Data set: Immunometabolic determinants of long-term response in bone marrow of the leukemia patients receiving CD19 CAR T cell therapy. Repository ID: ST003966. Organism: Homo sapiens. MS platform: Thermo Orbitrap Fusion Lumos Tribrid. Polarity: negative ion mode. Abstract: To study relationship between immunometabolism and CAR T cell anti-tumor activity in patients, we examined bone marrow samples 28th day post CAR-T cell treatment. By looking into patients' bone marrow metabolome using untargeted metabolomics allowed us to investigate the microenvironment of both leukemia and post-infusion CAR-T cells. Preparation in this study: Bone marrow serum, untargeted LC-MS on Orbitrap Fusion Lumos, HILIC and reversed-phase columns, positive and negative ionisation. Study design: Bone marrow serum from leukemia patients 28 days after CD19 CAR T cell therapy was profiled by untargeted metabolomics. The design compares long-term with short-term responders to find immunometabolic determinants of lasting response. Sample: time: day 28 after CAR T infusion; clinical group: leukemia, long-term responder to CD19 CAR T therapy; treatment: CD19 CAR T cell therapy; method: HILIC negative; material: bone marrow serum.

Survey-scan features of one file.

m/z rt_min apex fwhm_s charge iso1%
194.9059 8.31 1.9e5 15 - -
154.9656 8.31 1.8e5 4 - -
252.9786 8.31 1.5e5 13 - -
413.0059 8.31 1.2e5 4 - -
403.1036 8.31 1.2e5 3 2 38
171.0387 8.31 1.2e5 4 - -
278.9727 8.31 9.5e4 3 - -
178.9838 8.31 8.1e4 13 - -
124.0404 8.31 7.8e4 65 - -
313.9311 8.31 7.5e4 11 - -
248.9993 8.32 5.9e5 4 1 9
286.9120 8.32 3.9e5 12 - -
166.9962 8.32 3.1e5 4 - -
331.0026 8.32 2.7e5 4 1 9
288.9090 8.32 1.6e5 13 - -
328.9591 8.32 1.1e5 13 - -
209.9342 8.32 9.0e4 12 - -
272.8832 8.32 7.6e4 12 - -
268.9014 8.32 7.4e4 13 - -
356.9812 8.32 7.3e4 3 - -
440.9495 8.34 7.5e4 8 - -
325.1844 8.35 1.6e5 35 - -
290.0882 8.35 2.7e5 4 1 14
230.1146 8.35 1.8e5 4 1 12
259.1299 8.36 3.2e5 3 1 11
281.1119 8.36 2.0e5 3 - -
363.1152 8.36 9.3e4 3 - -
358.8920 8.37 7.4e4 7 - -
336.9644 8.38 1.1e5 7 - -
224.0541 8.39 8.8e5 3 1 8
184.0616 8.39 4.6e5 3 1 7
306.0573 8.39 4.0e5 3 1 13
102.0561 8.39 1.3e5 3 - -
388.0605 8.39 1.2e5 3 - -
276.9430 8.41 1.7e5 8 - -
113.9889 8.41 1.6e5 90 - -
370.8689 8.41 9.2e4 7 1 28
292.8916 8.42 3.9e5 9 - -
254.9611 8.42 3.4e5 8 - -
217.0030 8.42 3.2e5 16 1 7
301.0807 8.42 2.4e5 3 1 13
314.9282 8.42 2.2e5 6 - -
279.0986 8.42 2.2e5 3 1 17
233.9243 8.42 2.2e5 26 - -
310.9022 8.42 1.9e5 9 - -
358.9463 8.42 1.8e5 8 - -
261.0881 8.42 1.5e5 3 - -
262.9896 8.42 1.5e5 17 - -
189.0882 8.42 1.3e5 3 - -
336.9100 8.42 1.2e5 6 - -
383.0839 8.42 1.0e5 3 - -
286.9508 8.42 1.0e5 14 - -
293.8911 8.42 8.2e4 8 - -
177.0405 8.42 7.8e4 4 - -
396.9311 8.42 7.3e4 6 - -
256.9611 8.43 4.0e5 15 - -
234.9213 8.43 1.9e5 16 - -
292.9459 8.43 1.6e5 15 - -
115.0400 8.43 1.5e5 54 - -
238.0582 8.43 1.4e5 3 - -
260.0401 8.43 1.2e5 3 - -
224.0234 8.43 1.0e5 4 - -
334.9387 8.43 9.5e4 9 - -
374.8949 8.43 8.0e4 5 - -
418.9131 8.43 7.5e4 7 1 24
195.0887 8.43 2.5e5 3 - -
246.0417 8.43 1.4e5 3 - -
164.0387 8.44 4.2e5 3 - -
287.1361 8.44 3.1e5 3 1 12
309.0682 8.44 2.8e5 2 - -
257.0756 8.44 1.2e5 3 - -
150.0230 8.44 1.1e5 5 - -
398.1198 8.44 1.1e5 2 - -
286.1021 8.44 1.0e5 2 - -
128.0353 8.45 1.2e6 2 1 12
319.0270 8.45 9.5e5 2 - -
332.0899 8.45 1.3e5 2 - -
363.1401 8.45 7.1e4 2 - -
308.0746 8.46 1.2e5 3 2 24
291.1311 8.47 8.1e5 3 1 11
121.0444 8.47 7.4e5 7 1 4
117.0193 8.47 6.2e5 7 1 4
146.0589 8.47 5.7e5 3 - -
296.9946 8.47 2.5e5 4 1 15
374.0424 8.47 1.8e5 4 1 20
570.2166 8.47 1.5e5 3 - -
125.0356 8.47 8.7e4 5 - -
259.1300 8.47 8.0e4 3 - -
191.0198 8.48 8.2e5 3 1 6
195.0449 8.48 7.9e5 3 1 6
109.0407 8.48 3.8e5 4 1 5
101.0720 8.48 3.4e5 3 - -
314.0214 8.48 2.3e5 4 1 12
131.0351 8.48 2.0e5 16 - -
329.0870 8.48 1.8e5 4 - -
171.0663 8.48 1.7e5 5 - -
84.0455 8.48 1.4e5 3 - -
82.0298 8.48 9.2e4 4 - -
77.0546 8.48 7.7e4 5 - -
111.0088 8.48 7.5e4 4 - -
